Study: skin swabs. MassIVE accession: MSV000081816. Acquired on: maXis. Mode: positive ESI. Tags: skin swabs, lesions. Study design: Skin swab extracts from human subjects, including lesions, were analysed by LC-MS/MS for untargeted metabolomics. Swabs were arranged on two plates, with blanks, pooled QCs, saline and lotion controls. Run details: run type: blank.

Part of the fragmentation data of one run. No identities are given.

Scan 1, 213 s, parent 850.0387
# mz	INTENSITY [%]
86.0940	22
175.9887	16
229.1265	18
230.1137	23
319.9281	28
359.1809	18
429.2843	15
530.9326	17
547.7391	16
694.0207	15
781.3831	16
808.0056	100
808.9991	17
828.6558	39
845.5941	16
846.2595	21
846.3044	24
850.0474	59

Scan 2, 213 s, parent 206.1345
# mz	INTENSITY [%]
113.0579	9
170.1072	10
188.0689	8
188.1291	14
206.1360	100

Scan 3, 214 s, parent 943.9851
# mz	INTENSITY [%]
173.1178	15
198.1045	9
313.0060	13
333.9656	4
424.6565	9
429.1691	9
487.0201	9
491.0932	6
630.3223	11
696.5800	8
735.8060	15
761.3212	15
792.1877	8
885.6821	6
886.0524	8
907.8548	11
940.0266	9
943.9885	100

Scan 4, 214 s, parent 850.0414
# mz	INTENSITY [%]
178.1243	22
245.9297	25
296.1278	24
471.9689	23
521.0295	24
581.7880	20
648.6896	22
655.2016	25
655.9720	28
657.3012	19
727.7239	21
808.0014	100
808.9894	55
838.8165	51
845.8874	40
846.3489	51
846.5803	42
850.0432	53

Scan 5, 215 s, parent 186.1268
# mz	INTENSITY [%]
83.0823	8
97.0622	14
127.0931	22
135.0850	14
145.1032	28
146.1061	9
146.9815	12
163.1137	100
163.1374	10
181.1274	19
182.1228	11
186.1281	53

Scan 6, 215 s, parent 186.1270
# mz	INTENSITY [%]
83.0818	10
116.0503	13
116.9682	8
127.0515	12
127.0922	17
127.1159	12
128.0991	9
130.1203	3
133.0513	9
144.9951	9
145.1001	36
145.9440	9
146.0986	7
147.0819	10
161.9667	7
163.0872	14
163.1148	100
181.1032	6

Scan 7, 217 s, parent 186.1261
# mz	INTENSITY [%]
99.0541	4
119.0257	10
127.0972	10
143.9533	4
143.9953	8
145.1065	16
145.8435	3
145.9275	7
146.9590	9
160.9637	10
163.1140	99
163.1842	4
171.0623	9
181.1240	6
181.9449	5
182.1213	4
182.1517	8
186.1259	100

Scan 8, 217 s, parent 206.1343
# mz	INTENSITY [%]
76.0689	12
102.0515	5
166.9688	6
170.1166	17
171.1268	13
188.1262	10
190.8343	2
206.1350	100

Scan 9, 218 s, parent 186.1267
# mz	INTENSITY [%]
89.0423	7
97.0519	5
107.0527	7
117.9778	7
126.9663	7
127.0949	12
135.0809	7
140.1029	6
141.0498	4
145.1023	33
146.9350	11
159.1158	5
163.1120	100
164.1144	17
168.1008	5
174.9884	5
181.1190	7
186.1257	35

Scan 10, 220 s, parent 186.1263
# mz	INTENSITY [%]
75.0250	11
102.0439	12
127.0865	11
128.9490	9
145.1017	58
163.1125	100

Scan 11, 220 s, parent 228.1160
# mz	INTENSITY [%]
162.9415	5
184.0892	13
185.0920	7
228.1178	100

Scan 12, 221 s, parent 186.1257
# mz	INTENSITY [%]
99.0638	12
127.0941	12
133.9576	16
145.1050	36
158.1128	11
163.0097	9
163.1121	100
169.1171	18
181.1235	4
186.1259	72

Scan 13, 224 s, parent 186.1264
# mz	INTENSITY [%]
126.9638	13
127.0919	10
142.0799	5
145.1056	46
146.1152	5
162.0988	19
163.1124	100
164.1096	14
179.9651	10
181.1205	21
186.1257	63

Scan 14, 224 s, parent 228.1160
# mz	INTENSITY [%]
100.1130	12
113.9869	7
134.8790	6
174.9879	5
187.0006	11
228.1198	100

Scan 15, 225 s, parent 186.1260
# mz	INTENSITY [%]
75.0258	11
99.0585	38
126.9700	14
127.0910	36
127.9308	9
144.9930	9
145.0995	34
163.1122	100
181.1235	15

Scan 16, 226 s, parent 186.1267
# mz	INTENSITY [%]
75.0257	9
99.9693	12
100.0588	9
125.9855	7
142.0825	9
143.0842	8
145.1041	33
145.9348	2
163.1120	100
164.1153	11
168.1042	10
181.1217	42
186.1289	60

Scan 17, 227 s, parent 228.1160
# mz	INTENSITY [%]
145.9343	13
178.0827	7
186.9478	11
209.1503	13
212.1637	12
223.9874	9
228.1186	100

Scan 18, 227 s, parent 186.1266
# mz	INTENSITY [%]
99.0570	3
121.0656	5
127.0899	5
145.1022	12
163.1129	100
164.1127	7
164.1252	6
167.1052	10
181.1232	16
186.1295	32

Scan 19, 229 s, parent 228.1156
# mz	INTENSITY [%]
147.1162	12
170.0388	7
186.9569	15
187.0117	12
218.0956	12
228.1184	100

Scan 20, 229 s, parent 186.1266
# mz	INTENSITY [%]
89.0443	7
99.0656	9
103.0547	10
117.0714	11
127.0946	15
145.1015	25
146.1178	3
163.1114	100
179.9807	11
181.1230	11
181.1677	10
182.1243	6

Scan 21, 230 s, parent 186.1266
# mz	INTENSITY [%]
117.9565	4
127.0892	13
128.0984	9
145.0986	46
145.1506	10
146.1041	6
149.1485	2
163.1122	100
164.1290	1
181.1201	6
181.9506	8
186.1278	65

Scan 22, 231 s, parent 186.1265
# mz	INTENSITY [%]
89.0409	11
96.9604	12
99.0588	10
121.0665	12
127.0892	17
128.0907	8
145.1069	16
145.1662	7
145.9549	9
146.0985	7
158.1148	15
161.0944	6
163.1128	100
163.9922	6
164.1165	13
168.1055	3
181.1289	9
186.1226	29

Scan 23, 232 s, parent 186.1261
# mz	INTENSITY [%]
93.0522	6
99.0585	4
112.1082	5
117.0719	7
127.0887	6
138.9598	7
142.0854	7
145.1003	46
158.1104	2
162.0088	8
163.1125	100
163.9655	9
164.1199	4
181.1075	11
181.2031	2
181.9502	2
182.1274	3
186.1286	67

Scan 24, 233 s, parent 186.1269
# mz	INTENSITY [%]
75.0213	17
104.0619	14
109.1039	15
127.0906	53
127.9728	13
135.0772	13
145.1016	90
146.1004	15
146.1159	18
158.1126	15
161.1004	15
163.0584	19
163.1120	96
164.1137	12
168.1222	11
176.9890	22
181.1288	20
186.1302	100

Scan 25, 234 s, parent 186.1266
# mz	INTENSITY [%]
89.0423	5
127.0928	9
143.9580	4
145.1028	58
146.1019	11
147.1027	6
163.1124	100
163.1483	5
163.9502	5
164.1141	3
181.1276	8
182.1262	3
183.1278	4
186.1273	73

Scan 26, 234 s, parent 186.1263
# mz	INTENSITY [%]
102.0343	6
103.0540	8
121.8481	3
127.0930	21
136.0878	8
143.9920	6
145.1068	42
146.1021	8
163.1141	100
164.1086	9
169.1142	8
181.1240	31
182.1311	4
183.1118	8

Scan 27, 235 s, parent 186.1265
# mz	INTENSITY [%]
79.0247	3
93.0336	8
103.0546	5
104.0615	10
109.1028	13
115.0573	9
127.0918	22
129.1284	1
130.0814	8
145.0981	21
146.1019	11
147.0838	7
148.9875	2
163.1111	100
163.9466	10
164.1221	18
181.1203	13
186.1304	97

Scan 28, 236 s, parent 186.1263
# mz	INTENSITY [%]
77.0031	15
84.9574	8
90.0441	11
99.0630	9
102.0597	12
120.0436	11
125.0777	7
127.0906	23
128.0968	12
144.9558	7
145.1035	38
145.9329	5
146.1018	24
146.1339	8
163.1106	50
164.1193	16
181.1237	15
186.1293	100

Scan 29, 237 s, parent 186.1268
# mz	INTENSITY [%]
93.0276	8
99.0593	9
102.9651	7
108.0482	5
124.0713	8
127.0901	17
128.9457	7
143.0838	8
145.0728	8
145.1041	47
145.9235	9
146.0990	16
151.0075	10
163.0882	6
163.1144	100
164.1110	6
168.0859	5
186.1293	41

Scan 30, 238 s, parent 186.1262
# mz	INTENSITY [%]
97.0366	5
127.0911	21
145.1002	32
146.1049	17
158.1115	7
163.1133	77
164.1151	12
181.9486	8
182.1265	6
186.1277	100

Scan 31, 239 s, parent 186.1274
# mz	INTENSITY [%]
75.0225	7
93.0324	7
99.0595	11
103.0564	8
127.0909	34
143.9900	8
145.1010	24
163.1119	100
163.9506	8
164.1141	12
182.1269	5
186.1267	90

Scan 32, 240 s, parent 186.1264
# mz	INTENSITY [%]
77.0013	6
89.0442	11
93.0309	7
97.0561	4
112.0719	6
114.9688	5
116.0498	5
127.0941	19
145.1046	37
145.9279	6
146.1036	5
163.0511	7
163.1126	100
163.9250	5
164.1111	8
168.1099	8
181.1219	24
186.1298	47

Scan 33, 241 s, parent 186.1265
# mz	INTENSITY [%]
89.0452	7
93.0501	2
99.0591	3
117.0693	5
127.0958	30
145.1032	29
145.9536	10
156.0836	6
158.1117	6
163.1133	59
163.9188	4
168.0971	7
168.1145	6
181.1245	18
182.0982	5
182.1289	9
186.1270	100

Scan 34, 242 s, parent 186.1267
# mz	INTENSITY [%]
126.9676	32
127.0904	4
128.9435	12
130.0841	18
145.1011	100
153.9606	24
161.9649	12
163.1087	80
164.1142	32
167.8901	8
168.0987	25

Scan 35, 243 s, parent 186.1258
# mz	INTENSITY [%]
97.0464	52
99.0459	85
143.9530	100
146.1024	92
161.9657	76
163.1094	95
164.1044	76
168.0942	53
181.1140	89

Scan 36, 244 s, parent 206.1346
# mz	INTENSITY [%]
80.9461	14
102.0543	15
145.9203	4
157.0338	13
171.1237	15
175.1281	17
189.9128	7
206.1370	100

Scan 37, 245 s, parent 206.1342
# mz	INTENSITY [%]
102.0500	73
127.0895	96
153.1110	100
188.1277	100
189.1317	71

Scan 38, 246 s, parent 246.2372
# mz	INTENSITY [%]
119.0781	60
155.0371	100

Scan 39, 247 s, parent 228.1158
# mz	INTENSITY [%]
141.0894	12
160.0622	10
186.9586	12
204.9640	11
225.8594	7
228.1195	100

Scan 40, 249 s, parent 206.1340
# mz	INTENSITY [%]
76.0881	4
170.1174	14
188.1262	29
206.1367	100

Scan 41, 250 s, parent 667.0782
# mz	INTENSITY [%]
289.9486	7
327.9524	9
413.9868	24
415.9814	15
448.8336	23
477.9993	23
494.0018	30
525.0286	22
529.0432	23
550.7732	17
583.0316	45
599.0764	17
610.9932	27
622.0327	100
623.0407	57
624.0266	18
629.3019	30
651.0287	38

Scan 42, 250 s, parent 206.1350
# mz	INTENSITY [%]
170.1184	11
188.1280	6
206.1346	100

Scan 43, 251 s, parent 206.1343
# mz	INTENSITY [%]
76.0769	12
102.0503	14
170.1145	12
188.1299	16
189.1177	7
206.1367	100

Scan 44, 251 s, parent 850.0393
# mz	INTENSITY [%]
80.9429	20
186.0627	21
228.1176	19
258.1480	20
320.0009	16
355.9955	18
391.9721	16
429.1421	17
431.9471	18
436.7837	15
445.0655	17
482.0059	14
581.7614	17
643.8398	17
705.1782	17
807.9930	100
842.9819	50
850.0296	77

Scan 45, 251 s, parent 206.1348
# mz	INTENSITY [%]
130.1285	10
170.1233	9
171.1241	11
188.1284	10
191.1346	10
206.1373	100

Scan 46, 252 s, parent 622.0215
# mz	INTENSITY [%]
117.9575	5
187.0168	6
229.9146	7
263.9486	4
267.9389	4
270.9184	11
289.9417	9
311.9427	4
377.9176	6
395.9198	4
415.9730	7
475.9865	5
539.9886	6
558.0227	10
562.9996	5
581.9726	5
596.0928	5
622.0269	100

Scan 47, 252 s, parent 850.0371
# mz	INTENSITY [%]
181.0835	25
229.1418	14
307.9713	22
313.9735	15
428.7655	16
432.0219	16
530.9540	19
563.9644	28
621.0562	16
695.9916	13
730.4926	27
752.7896	13
773.6390	14
803.1321	13
808.0056	100
812.9297	16
833.9866	16
850.0432	46

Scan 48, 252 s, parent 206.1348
# mz	INTENSITY [%]
103.0715	12
206.1369	100

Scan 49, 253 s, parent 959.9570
# mz	INTENSITY [%]
124.0377	26
299.2090	17
360.7104	20
484.2123	25
555.2728	14
638.3420	18
715.6908	14
736.9238	15
764.6257	26
806.3250	18
819.1618	14
873.4597	28
897.4584	16
951.6725	40
952.8725	42
957.8361	14
957.9972	15
959.9698	100

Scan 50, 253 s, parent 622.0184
# mz	INTENSITY [%]
207.9695	6
223.9290	7
240.9106	6
270.9252	6
274.9370	8
290.9227	8
331.9421	9
349.9698	10
352.9624	6
390.8167	6
435.8946	7
452.4548	9
455.9873	9
472.0212	8
477.9829	8
539.9596	6
559.0233	12
622.0247	100

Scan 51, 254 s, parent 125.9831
# mz	INTENSITY [%]
84.9574	100
91.0507	25
102.9657	27

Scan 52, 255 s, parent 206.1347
# mz	INTENSITY [%]
102.0536	11
160.1136	9
188.1244	11
206.1387	100

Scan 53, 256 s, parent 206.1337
# mz	INTENSITY [%]
170.1156	25
174.9214	6
188.1244	12
206.1367	100

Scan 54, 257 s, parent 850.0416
# mz	INTENSITY [%]
170.8592	18
226.0027	23
228.1174	12
233.0796	23
308.9554	13
313.1476	22
335.9073	12
392.9460	18
473.6744	19
574.6389	13
657.8555	15
658.9740	18
669.8066	13
693.9825	17
732.6910	25
806.3926	22
808.0012	100
812.0962	12

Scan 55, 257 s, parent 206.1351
# mz	INTENSITY [%]
76.0753	14
103.0553	14
181.9465	11
188.1297	25
188.8559	4
206.1358	100

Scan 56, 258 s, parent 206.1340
# mz	INTENSITY [%]
77.0735	71
113.0562	66
121.0933	100
128.0045	67
172.9477	51
188.0005	45

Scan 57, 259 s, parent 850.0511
# mz	INTENSITY [%]
84.0398	23
170.0753	20
201.1223	19
229.1186	29
236.9545	24
248.1329	19
317.1788	16
339.9338	20
455.1621	15
582.5818	21
653.8113	17
676.9766	17
685.8828	20
718.5530	20
720.0302	20
808.0095	100
809.0045	27
824.6767	17

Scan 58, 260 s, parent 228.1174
# mz	INTENSITY [%]
168.0610	23
169.0501	30
175.1233	17
185.9428	12
191.9122	16
204.9672	15
212.9447	24
228.1176	100

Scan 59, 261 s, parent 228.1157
# mz	INTENSITY [%]
109.1161	10
133.0828	13
141.9535	11
211.1272	10
228.1187	100

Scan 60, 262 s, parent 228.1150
# mz	INTENSITY [%]
163.9346	60
206.5241	100

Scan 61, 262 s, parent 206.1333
# mz	INTENSITY [%]
102.0524	23
188.1232	24
206.1364	100

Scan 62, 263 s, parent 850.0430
# mz	INTENSITY [%]
208.1558	15
248.9095	17
271.1305	15
316.1863	14
319.9353	16
324.9270	17
359.9897	17
362.0211	12
441.7925	14
571.9261	20
670.7020	9
676.8706	24
728.8099	15
755.1132	19
755.7250	8
758.1658	12
807.9896	100
850.0541	39

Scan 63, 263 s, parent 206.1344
# mz	INTENSITY [%]
113.9839	6
141.0853	3
163.9868	13
188.1294	22
189.1471	10
206.1334	100

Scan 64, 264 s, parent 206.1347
# mz	INTENSITY [%]
76.0749	35
176.1161	13
187.1208	18
188.1102	11
188.1296	29
206.1317	100

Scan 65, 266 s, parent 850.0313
# mz	INTENSITY [%]
303.0622	34
360.9289	22
453.1614	19
471.9678	21
498.5773	20
544.2596	26
563.9593	21
587.7823	21
626.7710	33
675.9777	23
697.8329	29
710.6231	27
807.9930	100
808.1228	26
808.9376	26
809.0122	62
836.2863	70
848.0215	30

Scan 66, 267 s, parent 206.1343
# mz	INTENSITY [%]
152.1031	10
170.1115	35
188.1213	15
206.1357	100

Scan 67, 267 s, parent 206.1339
# mz	INTENSITY [%]
86.0516	14
102.0452	12
170.1151	8
188.1200	13
206.1378	100

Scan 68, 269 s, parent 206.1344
# mz	INTENSITY [%]
102.0577	15
170.1169	18
206.1353	100

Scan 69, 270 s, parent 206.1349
# mz	INTENSITY [%]
84.9566	13
102.0534	5
125.9850	19
126.0862	5
161.0931	12
170.1143	13
171.1205	16
188.1286	15
189.1426	9
206.1365	100

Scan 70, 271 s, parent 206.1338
# mz	INTENSITY [%]
102.0586	11
127.0456	15
170.1162	13
188.1274	12
206.1351	100

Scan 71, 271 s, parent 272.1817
# mz	INTENSITY [%]
125.1297	18
137.0919	20
149.1295	28
151.1509	21
183.0545	34
195.1343	100
237.2203	5
249.0381	35
255.1582	97
256.1638	49
264.9956	17

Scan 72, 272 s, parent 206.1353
# mz	INTENSITY [%]
102.0510	4
125.9172	4
163.0939	5
170.1199	6
174.1140	5
188.1282	19
188.9779	2
200.0105	5
206.1357	100

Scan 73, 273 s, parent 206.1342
# mz	INTENSITY [%]
98.9826	11
102.0551	15
121.1051	12
152.9412	8
188.1245	21
206.1347	100

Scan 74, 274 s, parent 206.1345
# mz	INTENSITY [%]
102.0543	9
102.0886	6
141.9494	7
159.9463	5
170.1189	13
188.1250	7
206.1353	100
